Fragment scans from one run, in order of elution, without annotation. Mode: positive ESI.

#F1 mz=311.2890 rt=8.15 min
81.0740:45%, 83.0837:58%, 85.1017:100%, 88.0784:60%, 95.0838:28%, 99.0454:29%, 108.9417:27%, 121.1074:27%, 151.1104:34%, 269.2351:25%, 270.2775:76%, 271.2703:27%, 291.2692:24%, 309.3120:98%

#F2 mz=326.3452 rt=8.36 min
100.0990:7%, 186.2235:7%, 193.0948:5%, 214.8799:9%, 234.2316:4%, 284.2888:5%, 284.8116:5%, 310.3183:4%, 324.2402:7%, 324.3230:11%, 326.3447:100%

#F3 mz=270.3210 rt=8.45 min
85.1002:10%, 111.1170:8%, 270.3172:100%

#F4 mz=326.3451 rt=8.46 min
84.0781:5%, 156.1379:6%, 220.1784:6%, 224.1662:5%, 250.9974:4%, 284.2892:30%, 285.3052:4%, 288.9695:5%, 324.3274:11%, 326.3436:100%

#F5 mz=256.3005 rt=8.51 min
85.1064:26%, 97.1031:14%, 107.0835:12%, 133.0824:38%, 133.1087:15%, 165.1596:10%, 169.1642:14%, 179.1421:10%, 213.1344:11%, 219.2105:12%, 220.0666:11%, 231.8635:10%, 239.1432:21%, 256.2972:100%

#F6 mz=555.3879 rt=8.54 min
82.0709:3%, 86.0621:7%, 87.0432:5%, 117.0902:6%, 153.1092:4%, 175.1306:8%, 186.1226:3%, 233.1766:5%, 279.2083:5%, 283.2915:4%, 368.7485:4%, 535.4476:4%, 553.3630:4%, 555.3870:100%

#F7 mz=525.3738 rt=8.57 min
89.0605:7%, 139.1087:9%, 180.0599:8%, 190.8985:7%, 203.1771:8%, 208.9048:10%, 257.1970:7%, 313.1944:7%, 327.2141:7%, 360.2488:8%, 387.2352:7%, 473.3617:6%, 523.3197:7%, 525.3784:100%

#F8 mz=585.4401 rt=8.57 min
117.0895:6%, 135.1170:7%, 150.0624:7%, 175.1030:7%, 175.1307:7%, 199.1320:13%, 265.9518:8%, 283.2636:12%, 558.0215:44%, 582.3994:63%, 582.8997:45%, 583.4069:10%, 583.8900:7%, 585.4327:100%

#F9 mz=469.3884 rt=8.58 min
109.0958:9%, 126.0214:8%, 141.1604:6%, 193.0524:8%, 240.1497:7%, 342.2901:8%, 347.2336:8%, 372.0739:11%, 389.1179:10%, 466.2941:8%, 466.5342:25%, 467.2768:7%, 467.3386:15%, 469.3862:100%

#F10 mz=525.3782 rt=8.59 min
83.0829:7%, 85.0972:7%, 101.0928:7%, 119.0760:6%, 139.0732:9%, 177.1058:6%, 215.1489:6%, 244.1612:6%, 257.1880:22%, 258.1692:5%, 505.3590:6%, 523.4339:6%, 523.5971:7%, 525.3757:100%

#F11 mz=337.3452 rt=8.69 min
81.0725:66%, 95.0852:39%, 95.9761:61%, 109.1011:100%, 111.0798:48%, 111.1168:52%, 142.1248:39%, 167.1331:36%, 169.1020:36%, 209.1888:46%, 240.2305:54%, 273.1467:62%, 319.2123:52%, 335.3199:46%

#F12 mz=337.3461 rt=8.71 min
81.0623:28%, 83.0837:32%, 88.0753:48%, 93.0674:27%, 95.0851:28%, 111.1168:23%, 129.0691:26%, 149.1289:23%, 153.0918:24%, 156.1408:22%, 226.2170:25%, 233.1237:29%, 264.1295:23%, 337.3501:100%

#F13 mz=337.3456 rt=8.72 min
88.0733:45%, 95.0833:53%, 97.1017:49%, 109.1002:53%, 114.0927:64%, 123.1170:62%, 125.1324:77%, 137.1355:51%, 139.1454:70%, 151.1078:60%, 233.0890:87%, 303.3044:100%, 321.3091:94%, 323.2944:77%

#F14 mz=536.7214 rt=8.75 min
81.0286:16%, 109.1031:16%, 117.0891:69%, 175.1352:15%, 186.1201:19%, 198.9106:12%, 233.1743:15%, 251.0484:21%, 282.2809:100%, 299.3066:32%, 339.3281:56%, 340.3244:22%, 363.1711:17%, 533.3200:15%

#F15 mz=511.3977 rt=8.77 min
113.1327:4%, 133.0857:4%, 142.0281:4%, 189.1292:4%, 254.2464:6%, 283.2586:6%, 284.2898:4%, 331.2053:5%, 339.2025:4%, 375.3378:4%, 427.3776:4%, 480.8176:4%, 508.5352:14%, 511.4013:100%

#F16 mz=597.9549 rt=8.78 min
81.0308:59%, 87.0417:26%, 99.0790:38%, 115.1106:22%, 117.0917:80%, 157.1232:26%, 173.1546:100%, 175.1290:46%, 214.1532:29%, 231.2057:31%, 233.1728:58%, 243.1754:23%, 594.6035:25%, 596.3929:27%

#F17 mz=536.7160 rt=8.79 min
81.0291:15%, 87.0416:17%, 117.0921:38%, 146.1109:13%, 175.1369:18%, 233.1752:24%, 234.2008:14%, 281.2942:17%, 282.2786:100%, 283.2755:36%, 302.2101:14%, 311.3038:15%, 328.7570:16%, 339.3256:21%

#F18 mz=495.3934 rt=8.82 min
98.9840:100%, 100.9880:5%, 116.9952:9%, 169.1965:4%, 175.1433:4%, 267.1721:23%, 435.3558:23%, 436.3643:5%, 457.3368:7%, 493.3439:4%

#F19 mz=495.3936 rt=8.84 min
98.9837:100%, 116.9974:10%, 267.1714:19%, 268.1720:4%, 435.3600:18%, 457.3413:11%

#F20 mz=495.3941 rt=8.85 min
85.1029:3%, 98.9837:100%, 100.9901:5%, 116.9949:16%, 267.1671:11%, 268.1671:4%, 435.3638:24%, 436.3666:8%, 457.3455:10%

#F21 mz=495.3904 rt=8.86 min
98.9834:100%, 267.1708:16%, 435.3606:18%, 436.3652:8%, 457.3410:8%

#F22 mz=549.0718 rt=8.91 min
75.0998:10%, 99.0802:21%, 117.0903:100%, 118.0932:12%, 175.1335:65%, 176.1342:16%, 187.1467:9%, 195.1435:9%, 204.1537:10%, 233.1762:28%, 291.2170:25%, 299.3059:16%, 367.2692:12%, 546.3776:15%

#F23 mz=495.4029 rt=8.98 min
98.9836:100%, 116.9959:4%, 267.1712:24%, 435.3589:28%, 436.3644:9%, 457.3400:6%

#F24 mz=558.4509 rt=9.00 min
81.0305:24%, 101.0571:10%, 101.0919:11%, 117.0928:59%, 124.0866:100%, 125.0878:20%, 126.0677:10%, 175.1331:32%, 186.1259:23%, 215.1462:15%, 233.1692:22%, 244.1684:17%, 275.0688:9%, 344.7954:10%

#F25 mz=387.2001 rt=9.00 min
83.0822:6%, 85.0630:8%, 121.0997:8%, 178.1588:8%, 283.2597:8%, 307.1877:6%, 340.2178:11%, 341.1803:9%, 385.2545:26%, 387.2007:100%

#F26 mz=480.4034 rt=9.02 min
87.0414:15%, 98.9841:100%, 100.9871:7%, 116.9924:14%, 200.0640:5%, 210.1372:7%, 267.1322:6%, 267.1709:32%, 268.1674:13%, 283.1764:7%, 337.2772:7%, 350.2654:6%, 423.1650:5%, 477.3289:6%

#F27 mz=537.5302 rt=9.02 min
183.2050:12%, 198.9087:58%, 200.9226:15%, 205.0976:12%, 216.9159:12%, 260.9998:11%, 282.2791:100%, 283.2852:19%, 285.0185:12%, 286.3071:13%, 299.0584:12%, 299.3043:23%, 371.1048:14%, 499.2589:11%

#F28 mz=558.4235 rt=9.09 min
98.9833:7%, 124.0869:100%, 125.0892:10%, 157.1021:7%, 203.1291:7%, 331.2669:6%, 387.0620:6%, 417.2809:8%, 515.3284:6%, 516.3226:7%, 555.4233:12%, 555.4619:6%, 556.3934:7%, 556.4318:6%

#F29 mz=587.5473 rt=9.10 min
87.0428:10%, 115.0764:13%, 175.1295:14%, 227.9360:8%, 307.2366:7%, 363.1656:7%, 366.2600:8%, 498.3566:7%, 531.2504:15%, 558.0187:38%, 569.4973:8%, 583.8822:9%, 585.4004:14%, 587.5525:100%

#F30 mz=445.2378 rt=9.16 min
115.0750:7%, 145.1019:10%, 175.0587:7%, 221.0554:9%, 221.0849:10%, 265.2285:6%, 299.1644:8%, 306.2171:8%, 359.0159:8%, 399.3840:5%, 429.0849:13%, 443.2922:22%, 443.3339:35%, 445.2423:100%

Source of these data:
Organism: Homo sapiens
Acquired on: maXis impact HD
Preparation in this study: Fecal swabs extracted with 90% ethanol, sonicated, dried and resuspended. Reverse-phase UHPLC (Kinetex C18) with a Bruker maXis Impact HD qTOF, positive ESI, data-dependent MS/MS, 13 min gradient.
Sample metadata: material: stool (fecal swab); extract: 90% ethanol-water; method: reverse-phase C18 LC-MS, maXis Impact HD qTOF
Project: American Gut Phase 1 - Metabolomics
Accession: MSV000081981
